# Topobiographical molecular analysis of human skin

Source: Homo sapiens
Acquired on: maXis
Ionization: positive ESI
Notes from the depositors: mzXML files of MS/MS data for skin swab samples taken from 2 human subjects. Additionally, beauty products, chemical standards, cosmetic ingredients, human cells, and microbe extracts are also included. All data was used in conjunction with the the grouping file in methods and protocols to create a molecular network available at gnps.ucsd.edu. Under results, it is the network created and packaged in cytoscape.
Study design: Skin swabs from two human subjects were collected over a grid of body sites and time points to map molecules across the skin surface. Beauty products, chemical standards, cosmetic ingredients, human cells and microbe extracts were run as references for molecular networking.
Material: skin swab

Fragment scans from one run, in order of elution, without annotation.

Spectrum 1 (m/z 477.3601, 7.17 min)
221.134 | 11%; 362.222 | 16%; 373.219 | 10%; 468.843 | 100%; 469.349 | 45%; 469.845 | 26%; 470.829 | 11%; 471.320 | 48%; 471.826 | 36%; 477.356 | 59%

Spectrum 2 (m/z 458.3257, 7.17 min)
133.085 | 18%; 351.198 | 16%; 446.828 | 36%; 447.333 | 27%; 447.836 | 14%; 449.308 | 100%; 449.810 | 46%; 455.342 | 20%; 455.843 | 15%; 458.324 | 42%

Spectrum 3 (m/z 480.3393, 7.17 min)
141.113 | 41%; 362.226 | 26%; 468.843 | 96%; 469.347 | 92%; 469.841 | 43%; 471.321 | 100%; 471.819 | 29%; 477.355 | 54%; 477.858 | 46%; 480.339 | 55%

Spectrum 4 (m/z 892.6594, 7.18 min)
133.085 | 4%; 135.047 | 4%; 177.108 | 4%; 187.118 | 4%; 207.104 | 4%; 427.202 | 4%; 667.593 | 4%; 875.629 | 13%; 876.629 | 11%; 892.654 | 100%

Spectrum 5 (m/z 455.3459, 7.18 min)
177.112 | 16%; 340.209 | 17%; 348.722 | 29%; 351.200 | 16%; 446.830 | 87%; 447.330 | 60%; 447.844 | 22%; 449.308 | 80%; 449.806 | 43%; 455.345 | 100%

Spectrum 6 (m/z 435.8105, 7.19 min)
177.110 | 17%; 329.187 | 22%; 399.323 | 15%; 417.342 | 16%; 424.817 | 33%; 425.317 | 39%; 427.296 | 100%; 427.797 | 61%; 428.299 | 15%; 435.808 | 44%

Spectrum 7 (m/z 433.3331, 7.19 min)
133.084 | 13%; 285.274 | 13%; 318.196 | 14%; 329.186 | 17%; 417.330 | 17%; 424.817 | 100%; 425.316 | 36%; 425.821 | 17%; 427.295 | 96%; 427.796 | 37%

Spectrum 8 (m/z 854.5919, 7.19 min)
244.126 | 2%; 265.173 | 2%; 305.144 | 2%; 462.297 | 2%; 636.390 | 2%; 850.642 | 14%; 851.048 | 3%; 851.637 | 10%; 852.642 | 3%; 854.588 | 100%

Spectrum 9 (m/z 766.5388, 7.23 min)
133.087 | 2%; 134.090 | 2%; 310.120 | 2%; 603.382 | 2%; 745.561 | 4%; 746.558 | 2%; 762.583 | 14%; 763.587 | 6%; 764.535 | 2%; 766.536 | 100%

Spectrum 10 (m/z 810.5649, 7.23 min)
135.117 | 9%; 200.079 | 8%; 279.088 | 8%; 313.198 | 8%; 337.104 | 18%; 365.142 | 11%; 442.287 | 8%; 477.762 | 8%; 806.617 | 18%; 810.561 | 100%

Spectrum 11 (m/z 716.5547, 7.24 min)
133.085 | 2%; 177.111 | 1%; 221.136 | 1%; 285.277 | 3%; 329.304 | 1%; 503.303 | 2%; 699.522 | 13%; 700.526 | 5%; 701.520 | 1%; 716.552 | 100%

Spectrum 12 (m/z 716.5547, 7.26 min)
133.085 | 3%; 177.110 | 3%; 265.161 | 2%; 285.277 | 2%; 329.303 | 2%; 503.305 | 2%; 699.523 | 14%; 700.528 | 5%; 701.529 | 2%; 716.550 | 100%

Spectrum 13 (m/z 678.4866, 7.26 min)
337.103 | 21%; 338.101 | 5%; 365.134 | 49%; 366.138 | 9%; 367.140 | 2%; 659.508 | 2%; 674.537 | 8%; 675.531 | 6%; 676.546 | 2%; 678.482 | 100%

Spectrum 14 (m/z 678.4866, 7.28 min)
337.104 | 31%; 338.108 | 10%; 339.114 | 4%; 365.135 | 69%; 366.136 | 20%; 367.136 | 7%; 657.489 | 6%; 675.535 | 5%; 676.535 | 4%; 678.482 | 100%

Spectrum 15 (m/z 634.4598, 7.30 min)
337.104 | 3%; 365.136 | 4%; 549.808 | 2%; 588.844 | 2%; 613.477 | 4%; 614.485 | 5%; 630.502 | 3%; 631.419 | 3%; 631.507 | 3%; 634.457 | 100%

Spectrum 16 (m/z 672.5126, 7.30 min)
123.082 | 38%; 261.151 | 37%; 313.290 | 37%; 329.303 | 44%; 365.132 | 37%; 459.271 | 54%; 459.302 | 56%; 553.460 | 37%; 655.495 | 100%; 656.509 | 71%

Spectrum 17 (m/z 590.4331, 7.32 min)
243.950 | 2%; 252.091 | 2%; 279.118 | 2%; 331.324 | 4%; 393.352 | 2%; 521.376 | 2%; 587.483 | 4%; 588.442 | 4%; 588.484 | 3%; 590.430 | 100%

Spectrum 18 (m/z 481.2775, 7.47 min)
111.080 | 8%; 133.082 | 9%; 271.102 | 7%; 312.759 | 7%; 356.787 | 9%; 362.223 | 12%; 377.327 | 8%; 425.322 | 7%; 467.351 | 8%; 481.275 | 100%

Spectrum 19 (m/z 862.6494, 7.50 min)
107.081 | 6%; 131.066 | 7%; 287.146 | 7%; 337.099 | 9%; 495.281 | 7%; 687.803 | 7%; 845.623 | 16%; 846.614 | 6%; 859.590 | 7%; 862.644 | 100%

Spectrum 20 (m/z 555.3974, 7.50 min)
133.085 | 18%; 309.277 | 83%; 310.282 | 17%; 437.241 | 17%; 479.392 | 28%; 546.883 | 39%; 547.390 | 21%; 547.885 | 13%; 549.865 | 31%; 555.396 | 100%

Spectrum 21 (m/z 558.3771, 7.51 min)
309.278 | 98%; 310.278 | 48%; 479.395 | 71%; 480.389 | 29%; 547.379 | 45%; 547.889 | 22%; 555.399 | 60%; 555.896 | 100%; 556.401 | 22%; 558.374 | 68%

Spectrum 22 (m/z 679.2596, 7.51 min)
337.103 | 35%; 338.107 | 7%; 365.134 | 100%; 366.138 | 24%; 367.141 | 6%; 633.930 | 3%; 677.439 | 4%

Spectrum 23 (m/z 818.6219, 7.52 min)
177.113 | 7%; 235.138 | 5%; 298.142 | 5%; 299.293 | 10%; 353.219 | 6%; 365.135 | 12%; 398.247 | 7%; 801.588 | 16%; 802.591 | 8%; 818.617 | 100%

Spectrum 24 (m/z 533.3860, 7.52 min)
135.120 | 10%; 309.277 | 100%; 310.281 | 23%; 321.241 | 10%; 524.871 | 41%; 525.371 | 37%; 525.876 | 14%; 527.347 | 24%; 527.844 | 15%; 533.381 | 69%

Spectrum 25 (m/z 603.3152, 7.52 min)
142.936 | 31%; 221.072 | 14%; 261.105 | 17%; 365.136 | 24%; 366.130 | 16%; 499.364 | 13%; 523.418 | 23%; 524.428 | 13%; 601.402 | 13%; 603.316 | 100%

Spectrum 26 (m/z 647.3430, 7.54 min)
151.036 | 4%; 239.083 | 5%; 265.104 | 4%; 337.103 | 26%; 338.105 | 5%; 523.362 | 4%; 527.390 | 17%; 528.397 | 4%; 645.411 | 6%; 647.340 | 100%

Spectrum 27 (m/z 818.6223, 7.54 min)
115.107 | 7%; 133.083 | 9%; 353.202 | 8%; 721.496 | 9%; 723.508 | 7%; 765.579 | 9%; 801.588 | 13%; 802.592 | 7%; 816.543 | 8%; 818.617 | 100%

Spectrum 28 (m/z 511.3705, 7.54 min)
133.085 | 11%; 135.114 | 12%; 309.278 | 100%; 493.409 | 10%; 502.856 | 42%; 503.354 | 40%; 503.861 | 17%; 505.333 | 29%; 505.831 | 12%; 511.371 | 57%

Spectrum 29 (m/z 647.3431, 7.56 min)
133.085 | 2%; 142.940 | 3%; 177.110 | 3%; 239.085 | 4%; 309.124 | 2%; 337.105 | 22%; 338.104 | 2%; 527.391 | 11%; 567.443 | 4%; 647.339 | 100%

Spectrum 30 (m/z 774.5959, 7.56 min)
177.111 | 7%; 186.126 | 5%; 299.283 | 6%; 439.223 | 5%; 677.475 | 9%; 692.360 | 4%; 711.515 | 4%; 757.562 | 10%; 758.569 | 9%; 774.591 | 100%
